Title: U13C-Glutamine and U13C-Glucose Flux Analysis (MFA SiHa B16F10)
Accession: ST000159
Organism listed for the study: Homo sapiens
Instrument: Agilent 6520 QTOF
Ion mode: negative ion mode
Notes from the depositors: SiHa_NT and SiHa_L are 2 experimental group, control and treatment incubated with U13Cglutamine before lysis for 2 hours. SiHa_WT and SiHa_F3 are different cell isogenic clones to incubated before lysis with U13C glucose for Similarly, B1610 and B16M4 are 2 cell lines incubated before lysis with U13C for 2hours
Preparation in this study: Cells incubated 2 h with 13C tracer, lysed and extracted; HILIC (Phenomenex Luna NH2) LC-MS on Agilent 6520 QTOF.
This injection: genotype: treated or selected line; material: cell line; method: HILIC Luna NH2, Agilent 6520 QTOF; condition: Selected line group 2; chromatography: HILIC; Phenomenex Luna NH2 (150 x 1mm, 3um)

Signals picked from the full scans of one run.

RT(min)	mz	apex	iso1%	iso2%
12.59	181.009	7.6e3	-	-
12.63	286.973	1.0e4	9	-
12.64	176.983	2.2e4	-	-
12.66	352.945	8.2e3	11	-
12.74	273.038	4.5e3	-	-
12.96	254.960	4.7e3	-	-
12.99	198.965	6.2e3	-	-
13.11	204.970	7.7e3	-	-
13.11	276.942	3.9e3	-	-
13.14	167.021	9.9e3	-	-
13.16	310.934	4.5e3	-	-
13.18	270.941	7.1e3	-	-
13.33	131.082	5.3e3	-	-
13.33	157.022	4.0e3	-	-
13.36	132.031	1.8e4	-	-
13.36	154.012	7.6e3	-	-
13.36	134.037	6.5e3	-	-
13.36	133.035	4.4e3	-	-
13.39	135.040	8.1e3	-	-
13.44	250.031	4.7e3	-	-
13.46	173.043	3.9e3	-	-
13.48	172.041	6.2e3	-	-
13.49	146.046	5.6e4	-	-
13.49	147.049	1.4e4	-	-
13.49	150.059	1.3e4	-	-
13.51	149.056	1.8e4	-	-
13.51	208.020	5.7e3	-	-
13.53	148.052	3.3e4	-	-
13.53	170.034	1.7e4	-	-
13.53	171.038	9.3e3	-	-
13.53	128.035	6.9e3	-	-
13.53	169.031	6.8e3	-	-
13.53	313.985	4.9e3	30	-
13.53	317.088	3.7e3	-	-
13.54	168.028	2.5e4	-	-
13.54	273.992	7.9e3	-	-
13.54	151.062	7.7e3	-	-
13.54	275.999	5.7e3	-	-
13.54	130.042	4.4e3	-	-
13.54	361.051	4.2e3	-	-
13.54	210.025	3.9e3	-	-
13.56	379.956	4.9e3	39	-
13.73	227.101	4.5e3	-	-
13.76	145.098	3.2e4	-	-
13.76	357.027	3.7e3	-	-
13.81	167.080	3.8e3	-	-
13.84	334.896	1.0e4	-	-
13.84	397.018	3.6e3	20	-
13.86	164.969	3.8e3	-	-
13.89	400.867	9.2e3	-	-
13.89	185.090	4.3e3	-	-
13.91	294.903	1.7e4	6	-
13.94	567.051	3.8e3	-	-
13.96	228.931	1.4e4	-	-
13.98	545.070	5.0e3	-	-
14.08	188.939	3.3e4	-	-
14.13	156.953	5.3e3	-	-
14.14	98.953	3.6e3	-	-
14.29	122.968	1.2e4	-	-
14.56	78.960	8.1e3	-	-
14.61	168.043	4.6e4	6	-
14.61	242.080	3.9e4	9	-
14.61	461.112	3.8e3	27	-
14.63	182.059	1.5e4	-	-
14.63	96.970	1.4e4	-	-
14.63	122.980	1.3e4	-	-
14.63	483.094	6.2e3	21	-
14.63	167.035	5.1e3	-	-
14.64	244.054	1.0e4	-	-
14.66	95.963	4.2e3	-	-
14.69	278.046	1.1e4	-	-
14.94	122.969	7.9e3	-	-
15.21	309.087	2.8e4	-	-
15.23	308.083	5.6e4	-	-
15.23	310.089	2.0e4	-	-
15.23	332.072	4.6e3	-	-
15.23	352.047	4.3e3	-	-
15.24	306.077	1.1e5	28	-
15.24	330.065	1.3e4	-	-
15.24	311.092	1.1e4	-	-
15.26	328.059	2.3e4	29	-
15.26	272.089	5.5e3	-	-
15.28	331.069	6.6e3	-	-
15.29	375.031	1.3e4	29	13
15.29	350.041	7.5e3	-	-
15.31	353.049	2.1e5	22	8
15.39	295.043	5.5e3	-	-
15.41	526.165	3.3e4	30	11
15.54	230.138	4.2e3	-	-
15.56	373.084	1.6e4	21	-
15.56	333.091	1.0e4	-	-
15.58	307.112	1.4e5	-	-
15.58	308.110	2.9e4	-	-
15.59	229.135	2.5e4	-	-
15.59	329.094	6.6e3	-	-
15.59	351.088	4.3e3	-	-
15.61	328.113	7.8e3	-	-
15.63	289.102	5.1e4	20	8
15.63	355.073	1.6e4	22	15
15.73	194.940	6.1e3	-	-
15.73	188.057	4.2e3	-	-
15.74	132.058	3.9e3	-	-
15.76	179.057	6.8e3	-	-
15.76	163.053	5.7e3	15	-
15.78	174.041	4.1e4	-	-
15.78	176.047	2.5e4	-	-
15.78	130.052	7.5e3	-	-
15.79	177.050	1.6e4	-	-
15.81	161.046	9.6e3	15	-
15.81	178.054	9.1e3	-	-
15.84	232.011	5.7e3	-	-
15.88	210.029	5.4e3	-	-
15.89	668.102	3.9e3	31	21
15.94	135.022	1.6e4	-	-
15.94	134.019	1.0e4	-	-
15.96	117.018	1.3e4	-	-
15.98	115.005	1.0e4	-	-
15.98	137.028	6.8e3	-	-
15.99	136.025	1.8e4	-	-
16.01	133.015	3.7e4	-	-
16.03	633.073	7.1e3	-	-
16.03	634.075	6.0e3	-	-
16.03	118.016	5.2e3	-	-
16.03	610.086	4.1e3	-	-
16.06	611.090	1.8e4	-	-
16.06	613.098	1.0e4	-	-
16.06	614.099	9.8e3	-	-
16.06	628.056	9.5e3	-	-
16.06	617.110	8.5e3	52	-
16.06	619.118	7.1e3	50	31
16.06	302.534	3.8e3	27	-
16.08	606.074	2.6e4	24	17
16.08	635.080	4.2e3	-	-
16.09	612.094	1.6e4	-	-
16.09	650.041	3.9e3	-	-
16.09	609.077	3.6e3	-	-
16.11	593.049	7.3e3	27	27
16.13	598.066	7.2e3	47	-
16.14	574.079	4.4e3	-	-
16.16	576.084	2.0e4	-	-
16.16	570.066	4.6e3	-	-
16.18	571.068	2.0e4	23	27
16.18	447.062	4.8e3	34	-
16.19	425.080	1.7e4	35	-
16.19	578.090	9.7e3	52	-
16.19	428.089	5.1e3	-	-
16.21	333.091	1.2e4	21	9
16.21	255.114	1.2e4	18	-
16.21	575.081	6.8e3	-	-
16.21	236.987	5.3e3	-	-
16.23	216.981	1.5e4	10	9
16.23	427.085	1.1e4	-	-
16.23	577.087	9.4e3	-	-
16.23	171.006	4.5e3	-	-
16.24	429.091	3.8e3	-	-
16.31	236.911	4.9e3	-	-
16.33	252.914	2.5e4	-	-
16.33	118.942	1.6e4	-	-
16.33	174.941	1.4e4	9	-
16.33	216.911	8.6e3	-	-
16.33	431.060	4.7e3	23	-
16.33	260.875	3.8e3	-	-
16.34	254.910	4.8e3	-	-
16.36	134.916	3.7e3	-	-
16.38	274.894	8.3e3	-	-
16.38	96.962	6.2e3	-	-
16.39	334.863	7.0e3	-	-
16.39	330.883	4.1e3	19	-
16.39	258.919	3.9e3	-	-
16.44	288.949	7.5e3	17	-
16.44	366.926	4.0e3	-	-
16.49	265.042	1.0e4	-	-
16.51	328.049	4.0e3	-	-
16.56	346.055	6.0e3	-	-
16.56	351.073	3.8e3	-	-
16.58	121.030	5.6e3	-	-
16.59	165.019	5.5e3	-	-
16.66	194.931	8.1e3	-	-
16.66	188.939	4.0e3	-	-
16.69	204.913	4.3e3	-	-
16.81	156.948	5.4e3	-	-
16.86	194.936	8.8e3	-	-
16.86	617.162	3.7e3	61	-
16.89	615.156	7.6e3	-	-
16.89	614.153	7.2e3	-	-
16.89	616.159	5.5e3	-	-
16.89	635.131	3.6e3	-	-
16.91	611.144	1.0e4	58	108
16.96	286.911	3.7e3	-	-
17.01	771.316	9.3e3	41	11
17.01	307.078	4.9e3	-	-
17.03	263.005	7.1e3	16	-
17.03	308.082	6.8e3	-	-
17.03	78.960	4.2e3	-	-
17.04	256.895	5.1e3	-	-
17.06	234.914	1.5e4	10	-
17.06	196.920	5.5e3	-	-
17.06	176.935	4.4e3	-	-
17.08	544.189	3.7e4	27	7
17.08	174.948	3.5e4	-	-
17.08	312.890	7.9e3	17	28
17.08	252.922	6.8e3	13	-
17.08	294.882	4.1e3	-	-
17.11	457.157	6.4e4	20	5
17.11	216.927	6.0e3	-	-
17.11	214.935	4.3e3	-	-
17.23	176.982	4.6e3	-	-
17.24	350.859	9.1e3	-	-
17.29	194.906	1.8e5	-	-
17.29	176.896	2.6e4	-	-
17.29	192.909	1.1e4	-	-
17.29	159.892	5.0e3	18	11
17.31	272.883	4.9e4	21	15
17.31	196.907	1.6e4	-	-
17.33	116.961	1.1e4	-	-
17.33	117.929	4.5e3	-	-
17.34	116.929	3.2e4	-	-
17.34	195.906	2.9e4	-	-
17.34	177.896	5.2e3	-	-
17.36	310.990	3.8e3	-	-
17.53	156.948	4.4e3	-	-
17.73	685.201	4.5e3	49	21
17.74	176.896	6.9e3	-	-
17.74	138.940	4.6e3	-	-
17.74	176.926	3.9e3	-	-
17.98	113.016	4.7e3	-	-
18.01	197.039	4.6e3	9	-
18.03	191.020	7.9e4	20	-
18.03	193.027	5.0e4	-	-
18.03	195.033	2.4e4	-	-
18.03	114.019	4.2e3	-	-
18.04	194.030	3.1e4	-	-
18.04	196.037	1.7e4	-	-
18.04	111.009	6.5e3	-	-
18.26	234.922	3.6e3	16	-
18.49	220.888	4.1e3	-	-
18.51	440.132	2.7e4	23	5
18.54	132.937	7.9e3	-	-
18.56	114.927	3.6e3	-	-
18.58	156.948	5.5e3	-	-
18.74	408.012	5.2e3	42	-
18.74	402.995	4.1e3	-	-
18.83	431.038	9.7e3	14	5
18.86	426.022	1.6e4	17	11
19.16	321.066	4.7e3	-	-
19.18	322.069	4.3e3	-	-
19.19	342.044	4.0e3	25	-
19.21	320.062	2.4e4	-	-
19.23	302.052	1.4e4	20	22
19.23	240.052	3.6e3	-	-
19.24	358.018	5.2e3	-	-
19.59	210.915	1.0e4	-	-
19.69	270.882	7.9e3	-	-
20.13	286.912	4.9e3	19	-
20.33	408.012	5.0e3	40	-
20.33	402.995	3.6e3	21	-
20.36	487.978	1.0e4	47	-
20.36	482.961	8.6e3	-	-
20.36	308.082	4.6e3	-	-
20.38	489.985	4.4e3	-	-
20.44	426.022	9.0e3	19	15
20.46	505.988	2.7e4	17	11
20.46	431.038	6.0e3	-	-
20.48	511.004	1.7e4	-	-
20.48	548.958	5.1e3	-	-
20.49	306.076	1.2e4	-	-
20.51	543.943	8.2e3	-	-
20.51	527.965	6.7e3	-	-
20.51	532.984	4.2e3	-	-
20.91	980.016	1.5e5	21	4
20.91	805.985	1.7e4	20	-
20.91	1040.037	7.7e3	30	-
21.03	119.036	2.3e4	-	-
21.06	196.907	4.5e3	-	-
21.74	270.882	6.1e3	-	-
21.99	413.865	4.0e3	-	-
22.28	413.859	4.1e3	-	-
22.46	413.861	4.1e3	-	-
22.61	119.036	2.2e4	8	-
22.61	1040.037	6.8e3	26	-
22.64	441.872	5.5e3	-	-
22.68	413.864	4.0e3	-	-
22.86	176.926	3.7e3	-	-
22.93	440.872	1.5e4	-	-
22.99	257.925	6.1e3	-	-
22.99	682.790	4.0e3	-	-
23.03	520.847	5.1e3	-	-
23.06	499.842	4.4e3	-	-
23.08	380.905	5.5e3	-	-
23.08	442.870	3.8e3	-	-
23.09	501.838	4.3e3	-	-
23.19	980.017	6.5e5	21	4
23.19	119.036	9.0e4	7	-
23.19	805.985	7.6e4	17	2
23.19	1040.038	7.2e4	27	-
23.19	966.000	5.1e4	39	7
23.19	955.972	4.9e4	21	33
23.19	982.998	1.6e4	-	-
23.19	705.991	1.1e4	-	-
23.19	1001.918	8.1e3	-	-
23.19	999.920	7.9e3	-	-
23.19	880.020	6.4e3	23	-
23.19	996.012	6.1e3	28	-
23.19	691.974	5.4e3	-	-
23.19	1030.016	4.1e3	-	-
23.24	517.852	8.7e3	-	-
23.38	439.875	7.3e3	-	-
23.46	579.815	6.8e3	-	-
23.46	413.862	4.5e3	-	-
23.49	1040.039	1.7e4	30	-
23.49	966.001	8.9e3	-	-
23.53	518.849	1.7e4	-	-
23.56	335.902	2.5e4	-	-
23.56	413.857	4.1e3	-	-
23.58	578.816	1.4e4	-	-
23.58	500.839	9.5e3	-	-
23.59	318.888	7.1e3	-	-
23.61	519.849	6.9e3	-	-
23.63	580.814	5.2e3	-	-
23.64	137.937	4.1e3	-	-
23.69	194.905	9.4e3	-	-
23.76	194.935	8.7e3	-	-
23.96	194.925	8.6e3	-	-
24.04	577.819	6.9e3	-	-
24.11	258.921	2.1e4	-	-
24.11	194.905	8.4e3	-	-
24.13	338.896	1.8e4	-	-
24.18	194.922	8.2e3	-	-
24.19	259.921	4.2e3	-	-
24.41	657.792	3.6e3	-	-
24.56	194.905	8.4e3	18	-
24.59	413.856	4.4e3	-	-
24.61	119.036	1.8e4	8	-
24.61	1040.039	5.3e3	35	-
24.63	339.896	3.7e3	-	-
24.64	194.925	8.1e3	-	-
24.74	395.868	1.7e4	-	-
24.99	272.884	4.2e3	-	-
25.11	254.906	3.8e3	-	-
25.73	596.816	3.9e3	-	-
25.74	536.807	7.2e3	-	-
25.83	656.792	5.8e3	-	-
25.83	399.863	3.7e3	-	-
25.84	194.928	8.4e3	-	-
25.84	413.856	4.6e3	-	-
25.88	535.808	8.8e3	-	-
25.93	477.839	4.2e3	-	-
26.08	473.845	1.2e4	-	-
26.13	456.832	1.8e4	-	-
26.13	412.825	1.4e4	-	-
26.13	194.935	7.5e3	-	-
26.13	194.905	7.1e3	-	-
26.13	533.812	5.0e3	-	-
26.14	638.783	5.3e3	-	-
26.16	455.835	4.6e3	-	-
26.18	414.874	1.7e4	-	-
26.23	458.830	5.5e3	-	-
26.24	594.776	5.1e3	-	-
26.26	396.865	6.9e4	30	-
26.26	413.856	4.8e3	-	-
26.28	612.785	4.2e3	-	-
26.29	534.809	2.1e4	-	-
26.29	457.832	6.6e3	-	-
26.31	474.842	5.0e4	-	-
26.34	398.863	1.6e4	-	-
26.39	337.898	2.6e4	-	-
26.39	475.842	1.8e4	-	-
26.48	194.936	7.6e3	-	-
26.48	194.905	6.7e3	-	-
26.48	257.925	5.0e3	-	-
26.49	416.873	4.2e3	-	-
26.56	336.898	1.0e5	-	-
26.56	476.840	1.4e4	-	-
26.58	156.946	1.1e4	-	-
26.58	413.875	4.7e3	-	-
26.59	552.818	6.9e3	-	-
26.63	119.036	2.5e4	6	-
26.64	980.016	1.5e5	21	4
26.64	805.985	1.8e4	17	-
26.64	1040.039	1.5e4	23	-
26.64	966.001	7.5e3	-	-
26.66	415.874	5.5e3	-	-
26.69	413.852	4.4e3	-	-
26.71	186.974	3.6e3	-	-
26.74	173.958	2.2e4	-	-
26.76	172.958	2.0e5	-	-
26.78	154.947	1.3e5	-	-
26.78	490.801	5.8e3	-	-
26.79	234.922	9.7e3	-	-
26.81	292.891	7.1e4	-	-
26.81	352.858	1.9e4	27	26
26.81	294.889	1.3e4	17	-
26.83	155.947	1.5e4	-	-
26.83	274.881	1.2e4	27	-
26.83	430.835	8.0e3	39	35
26.84	310.902	2.9e4	22	20
26.84	370.868	2.4e4	26	22
26.84	293.891	1.5e4	-	-
26.84	233.924	1.1e4	-	-
26.86	136.937	3.1e4	-	-
